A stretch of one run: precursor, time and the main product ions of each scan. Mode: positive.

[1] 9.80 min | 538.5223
-----
mz=264.2696 int=999
mz=520.5122 int=652
mz=282.2809 int=218
mz=521.5142 int=167
mz=265.2699 int=140
mz=502.5009 int=106
mz=252.2720 int=74
mz=535.4365 int=65
mz=266.2759 int=51
mz=106.0866 int=50
mz=536.6153 int=47
mz=284.2852 int=45
mz=121.1009 int=42
mz=157.0969 int=38
-----

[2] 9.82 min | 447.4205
-----
mz=447.4187 int=999
mz=445.2404 int=576
mz=399.2295 int=123
mz=85.1030 int=109
mz=165.0875 int=91
mz=445.3208 int=89
mz=204.0894 int=65
mz=98.9855 int=63
mz=429.3847 int=59
mz=175.0602 int=45
mz=361.3108 int=42
mz=327.2585 int=38
mz=444.4663 int=36
mz=400.1985 int=34
-----

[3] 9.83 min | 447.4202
-----
mz=447.4204 int=999
mz=445.2406 int=667
mz=187.8472 int=80
mz=422.4560 int=76
mz=106.0694 int=73
mz=95.0836 int=59
mz=151.0778 int=59
mz=445.3955 int=59
mz=207.0985 int=55
mz=445.3505 int=55
mz=85.1055 int=53
mz=296.2903 int=51
mz=444.4284 int=51
mz=289.0399 int=50
-----

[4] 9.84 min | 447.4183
-----
mz=447.4202 int=999
mz=445.2398 int=811
mz=445.3128 int=134
mz=352.9144 int=101
mz=399.2377 int=94
mz=89.0641 int=86
mz=163.8747 int=86
mz=111.0426 int=75
mz=85.0996 int=73
mz=404.4271 int=73
mz=403.3587 int=65
mz=399.1981 int=63
mz=445.3716 int=46
mz=273.7460 int=44
-----

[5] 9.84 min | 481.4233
-----
mz=481.4217 int=999
mz=479.4260 int=146
mz=137.1344 int=102
mz=479.3230 int=102
mz=98.9826 int=98
mz=478.3735 int=77
mz=151.1520 int=73
mz=171.1806 int=73
mz=434.4182 int=71
mz=297.2708 int=65
mz=85.1019 int=63
mz=479.4926 int=61
mz=171.1410 int=59
mz=292.2287 int=56
-----

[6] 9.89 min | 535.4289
-----
mz=264.2682 int=999
mz=520.5098 int=452
mz=282.2789 int=127
mz=265.2726 int=91
mz=252.2682 int=85
mz=502.4970 int=66
mz=521.5109 int=46
-----

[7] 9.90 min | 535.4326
-----
mz=264.2686 int=999
mz=520.5087 int=427
mz=282.2795 int=122
mz=265.2723 int=93
mz=252.2687 int=89
mz=521.5143 int=55
mz=502.4937 int=44
-----

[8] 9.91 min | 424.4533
-----
mz=424.4529 int=999
mz=228.2371 int=166
mz=422.4289 int=153
mz=200.2023 int=72
mz=256.2686 int=67
mz=184.1129 int=56
mz=182.1938 int=51
mz=170.1540 int=49
mz=163.1505 int=48
mz=340.3448 int=44
mz=195.1246 int=43
mz=405.2739 int=43
mz=407.3408 int=43
mz=201.2052 int=40
-----

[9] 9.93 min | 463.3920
-----
mz=98.9835 int=999
mz=463.3978 int=373
mz=461.4385 int=224
mz=311.3005 int=185
mz=125.0588 int=141
mz=413.4208 int=134
mz=225.0432 int=109
mz=266.9993 int=109
mz=291.3215 int=109
mz=461.3967 int=109
mz=297.0803 int=105
mz=167.0833 int=101
mz=429.2054 int=101
mz=361.0446 int=87
-----

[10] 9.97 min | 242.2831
-----
mz=242.2845 int=999
mz=99.1173 int=142
mz=145.1031 int=83
mz=85.1006 int=76
mz=213.1137 int=42
-----

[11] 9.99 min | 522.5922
-----
mz=522.5981 int=999
mz=264.2698 int=340
mz=520.5104 int=87
mz=282.2771 int=85
mz=252.2696 int=58
mz=265.2778 int=56
mz=502.4952 int=35
mz=256.0919 int=32
mz=463.3306 int=28
mz=83.0096 int=27
mz=98.9912 int=25
mz=87.0531 int=24
mz=252.1864 int=24
mz=451.3955 int=21
-----

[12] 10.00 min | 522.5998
-----
mz=522.5977 int=999
mz=264.2675 int=153
mz=520.5129 int=128
mz=265.2729 int=44
mz=282.2776 int=34
mz=479.3320 int=34
mz=256.2595 int=28
mz=335.1470 int=24
mz=270.3094 int=24
mz=519.5175 int=24
mz=97.1051 int=22
mz=223.0671 int=21
mz=252.2658 int=20
mz=282.1811 int=20
-----

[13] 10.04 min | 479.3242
-----
mz=479.3303 int=999
mz=98.9823 int=478
mz=477.4047 int=376
mz=477.2898 int=227
mz=460.2908 int=222
mz=436.3262 int=179
mz=435.3573 int=174
mz=87.1074 int=169
mz=187.0365 int=164
mz=311.2641 int=164
mz=113.1318 int=154
mz=137.0642 int=140
mz=124.9370 int=125
mz=465.3743 int=125
-----

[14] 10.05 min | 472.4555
-----
mz=105.0712 int=999
mz=122.0974 int=777
mz=174.9632 int=388
mz=322.3012 int=377
mz=117.9582 int=322
mz=121.1002 int=322
mz=470.4462 int=322
mz=267.1650 int=311
mz=131.0813 int=300
mz=137.1351 int=288
mz=416.3839 int=288
mz=209.1269 int=277
mz=469.2251 int=277
mz=427.3604 int=266
-----

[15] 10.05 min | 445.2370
-----
mz=445.2391 int=999
mz=443.3013 int=245
mz=443.3342 int=149
mz=341.1964 int=122
mz=399.2376 int=120
mz=225.0482 int=98
mz=442.4294 int=98
mz=165.0913 int=73
mz=283.1558 int=73
mz=161.9938 int=66
mz=227.0940 int=66
mz=417.2453 int=64
mz=115.1092 int=61
mz=410.4086 int=61
-----

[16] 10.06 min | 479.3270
-----
mz=479.3241 int=999
mz=98.9886 int=506
mz=133.0856 int=163
mz=477.4135 int=131
mz=435.3453 int=118
mz=134.0881 int=109
mz=165.0692 int=109
mz=83.0840 int=102
mz=311.1318 int=102
mz=312.1351 int=99
mz=228.2332 int=86
mz=392.2998 int=86
mz=458.3134 int=86
mz=474.0533 int=77
-----

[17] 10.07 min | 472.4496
-----
mz=472.4484 int=999
mz=470.4480 int=147
mz=98.9837 int=145
mz=122.0979 int=111
mz=105.0701 int=70
mz=299.2477 int=70
mz=283.2682 int=62
mz=469.4643 int=60
mz=87.0560 int=58
mz=469.3070 int=58
mz=161.0587 int=56
mz=91.0526 int=54
mz=146.0932 int=54
mz=106.0740 int=52
-----

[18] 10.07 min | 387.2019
-----
mz=387.1996 int=999
mz=385.2553 int=179
mz=385.2865 int=143
mz=308.9557 int=77
mz=341.1931 int=75
mz=296.3336 int=63
mz=346.9325 int=60
mz=342.2008 int=58
mz=296.1847 int=53
mz=371.2318 int=39
-----

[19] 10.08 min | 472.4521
-----
mz=472.4529 int=999
mz=105.0668 int=344
mz=122.0961 int=277
mz=469.4778 int=156
mz=183.0520 int=152
mz=98.9834 int=125
mz=470.4247 int=121
mz=363.7038 int=113
mz=247.2439 int=105
mz=99.1182 int=101
mz=369.3975 int=101
mz=469.2318 int=94
mz=214.2508 int=90
mz=470.3388 int=90
-----

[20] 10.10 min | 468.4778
-----
mz=466.5332 int=999
mz=468.4760 int=280
mz=230.2504 int=174
mz=239.1490 int=99
mz=231.2528 int=67
mz=424.4006 int=63
mz=451.4630 int=57
mz=331.8742 int=43
mz=227.1979 int=42
mz=272.2129 int=38
mz=286.3083 int=35
mz=301.2509 int=35
mz=338.7798 int=35
mz=230.2106 int=34
-----

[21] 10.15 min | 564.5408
-----
mz=262.2534 int=999
mz=546.5267 int=759
mz=562.5052 int=491
mz=548.5350 int=366
mz=264.2666 int=356
mz=547.5335 int=300
mz=284.2897 int=293
mz=561.3167 int=224
mz=256.2654 int=204
mz=282.2791 int=168
mz=515.3143 int=168
mz=562.3598 int=158
mz=564.5358 int=158
mz=549.5248 int=139
-----

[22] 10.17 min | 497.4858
-----
mz=494.5683 int=999
mz=495.5696 int=359
mz=87.0449 int=101
mz=457.3442 int=96
mz=480.4168 int=88
mz=191.1817 int=85
mz=495.2659 int=83
mz=495.3166 int=68
mz=495.4950 int=66
mz=364.3662 int=59
mz=133.0648 int=55
mz=81.0671 int=50
mz=227.2014 int=50
mz=379.3415 int=50
-----

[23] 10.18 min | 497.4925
-----
mz=494.5719 int=999
mz=495.5692 int=835
mz=159.1167 int=69
mz=307.2916 int=69
mz=482.2908 int=60
mz=122.0967 int=58
mz=87.0458 int=56
mz=190.0535 int=54
mz=98.9793 int=50
mz=99.1133 int=50
mz=139.1132 int=50
mz=227.1549 int=50
mz=413.2347 int=50
mz=83.0872 int=48
-----

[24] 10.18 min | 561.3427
-----
mz=559.3846 int=999
mz=262.2537 int=627
mz=546.5217 int=485
mz=137.0607 int=218
mz=515.3098 int=202
mz=250.2510 int=198
mz=138.0633 int=182
mz=124.0888 int=166
mz=263.2392 int=166
mz=559.5183 int=166
mz=83.0845 int=142
mz=547.5314 int=133
mz=286.2687 int=129
mz=451.4209 int=129
-----

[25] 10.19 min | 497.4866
-----
mz=494.5682 int=999
mz=495.5679 int=545
mz=187.0369 int=63
mz=461.4873 int=61
mz=325.3387 int=57
mz=155.1823 int=56
mz=494.3245 int=53
mz=168.1461 int=46
mz=172.8632 int=46
mz=190.1215 int=45
mz=478.4788 int=42
mz=191.1824 int=41
mz=160.0774 int=37
mz=242.2706 int=37
-----

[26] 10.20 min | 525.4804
-----
mz=522.5995 int=999
mz=523.5940 int=697
mz=523.5029 int=94
mz=97.1002 int=87
mz=467.1982 int=78
mz=457.3231 int=74
mz=245.2279 int=72
mz=98.9860 int=70
mz=105.0697 int=65
mz=126.1330 int=63
mz=123.0973 int=61
mz=240.2660 int=61
mz=301.0388 int=61
mz=522.7316 int=61
-----

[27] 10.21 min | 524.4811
-----
mz=522.5969 int=999
mz=524.4818 int=224
mz=122.0958 int=64
mz=225.0434 int=47
mz=256.2727 int=40
mz=347.3504 int=36
mz=87.0567 int=35
mz=284.3166 int=34
mz=274.2120 int=32
mz=522.4927 int=31
mz=424.6867 int=30
mz=205.1962 int=29
mz=229.2198 int=27
mz=207.1690 int=26
-----

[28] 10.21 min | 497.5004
-----
mz=494.5648 int=999
mz=495.5706 int=787
mz=494.4129 int=47
mz=283.2559 int=44
mz=453.3322 int=42
mz=454.3311 int=41
mz=165.0975 int=40
mz=457.3401 int=38
mz=217.1272 int=33
mz=495.3658 int=31
mz=255.2345 int=30
mz=461.4710 int=30
mz=365.3750 int=28
mz=410.3727 int=28
-----

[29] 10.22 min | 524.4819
-----
mz=522.5991 int=999
mz=524.4839 int=117
mz=284.2951 int=46
mz=122.0950 int=43
mz=270.3117 int=40
mz=506.5253 int=37
mz=105.0673 int=35
mz=522.4799 int=31
mz=95.0872 int=30
mz=327.2055 int=29
mz=165.0898 int=28
mz=521.2850 int=27
mz=400.3377 int=26
mz=505.4146 int=26
-----

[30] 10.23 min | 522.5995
-----
mz=522.5988 int=999
mz=122.0976 int=35
mz=242.2535 int=23
mz=503.3059 int=22
mz=191.0018 int=20
mz=109.1006 int=20
mz=120.0917 int=19
mz=270.3113 int=18
mz=520.5451 int=18
mz=123.1181 int=17
mz=184.1711 int=17
mz=374.2385 int=17
mz=506.4868 int=17
mz=346.9688 int=16
-----

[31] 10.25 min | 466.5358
-----
mz=466.5369 int=999
mz=289.3317 int=40
mz=179.1203 int=37
mz=227.1961 int=32
mz=261.1618 int=31
mz=449.3475 int=31
mz=464.4895 int=31
mz=450.2065 int=30
mz=263.2552 int=29
mz=311.3242 int=28
mz=338.3445 int=27
mz=141.1282 int=26
mz=270.3144 int=25
mz=421.3495 int=25
-----

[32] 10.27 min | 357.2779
-----
mz=357.2807 int=999
mz=119.0837 int=188
mz=161.1348 int=166
mz=215.1807 int=154
mz=161.0998 int=124
mz=201.1653 int=119
mz=147.1142 int=99
mz=247.1700 int=76
mz=355.2379 int=73
mz=261.1841 int=72
mz=177.1308 int=70
mz=181.1214 int=63
mz=243.1743 int=61
mz=136.1165 int=52
-----

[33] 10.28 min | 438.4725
-----
mz=98.9836 int=999
mz=432.4395 int=159
mz=436.4824 int=155
mz=287.2421 int=144
mz=376.9465 int=144
mz=436.3310 int=133
mz=309.1258 int=130
mz=235.2544 int=119
mz=87.0387 int=112
mz=121.1039 int=105
mz=183.1127 int=101
mz=116.9918 int=97
mz=397.4217 int=97
mz=436.3940 int=94
-----

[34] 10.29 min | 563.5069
-----
mz=561.3247 int=999
mz=548.5409 int=217
mz=282.2741 int=173
mz=561.4604 int=113
mz=149.1332 int=106
mz=302.3106 int=104
mz=560.3942 int=96
mz=263.2396 int=94
mz=435.3614 int=82
mz=515.3395 int=82
mz=161.1291 int=79
mz=311.3005 int=79
mz=245.2297 int=77
mz=197.1824 int=75
-----

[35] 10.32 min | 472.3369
-----
mz=472.3341 int=999
mz=312.1050 int=145
mz=299.1816 int=116
mz=455.7607 int=112
mz=203.0790 int=99
mz=427.2945 int=99
mz=375.1599 int=95
mz=173.0769 int=91
mz=429.2236 int=83
mz=440.3770 int=83
mz=469.3129 int=83
mz=194.1322 int=74
mz=469.3892 int=70
mz=469.4354 int=66
-----

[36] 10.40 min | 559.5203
-----
mz=559.5187 int=999
mz=515.3192 int=102
mz=311.3062 int=83
mz=556.5296 int=52
mz=165.1261 int=49
mz=556.3655 int=45
mz=556.3937 int=43
mz=134.0872 int=40
mz=177.1173 int=39
mz=556.8669 int=38
mz=459.2800 int=36
mz=255.1572 int=32
mz=485.7415 int=32
mz=556.4775 int=32
-----

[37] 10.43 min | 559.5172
-----
mz=559.5198 int=999
mz=556.3743 int=46
mz=123.1199 int=35
mz=457.2932 int=30
mz=515.3238 int=28
mz=87.0404 int=26
mz=556.4900 int=26
mz=155.1286 int=21
mz=457.2655 int=20
mz=299.1456 int=19
mz=267.1744 int=17
mz=346.3466 int=17
mz=556.8763 int=17
mz=458.2865 int=15
-----

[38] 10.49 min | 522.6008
-----
mz=522.5961 int=999
mz=520.5410 int=52
mz=271.3233 int=35
mz=133.0876 int=31
mz=270.3128 int=31
mz=519.3293 int=25
mz=480.3384 int=24
mz=98.9874 int=17
mz=520.4154 int=17
mz=121.1011 int=15
mz=268.3005 int=15
mz=294.3096 int=13
mz=520.3040 int=13
mz=282.0321 int=13
-----

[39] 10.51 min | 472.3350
-----
mz=472.3338 int=999
mz=449.8260 int=556
mz=106.0650 int=443
mz=469.3272 int=371
mz=171.9706 int=350
mz=428.2792 int=319
mz=460.8041 int=309
mz=470.3510 int=268
mz=117.0858 int=258
mz=313.2716 int=258
mz=470.4437 int=258
mz=154.0157 int=247
mz=470.5574 int=247
mz=470.2757 int=237
-----

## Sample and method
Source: Homo sapiens
MS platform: maXis
Study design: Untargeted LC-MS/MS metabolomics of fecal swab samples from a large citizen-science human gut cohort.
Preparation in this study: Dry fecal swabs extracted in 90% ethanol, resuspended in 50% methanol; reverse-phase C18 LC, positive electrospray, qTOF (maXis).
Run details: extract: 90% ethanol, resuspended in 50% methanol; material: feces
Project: AmericanGut3K dataset
Repository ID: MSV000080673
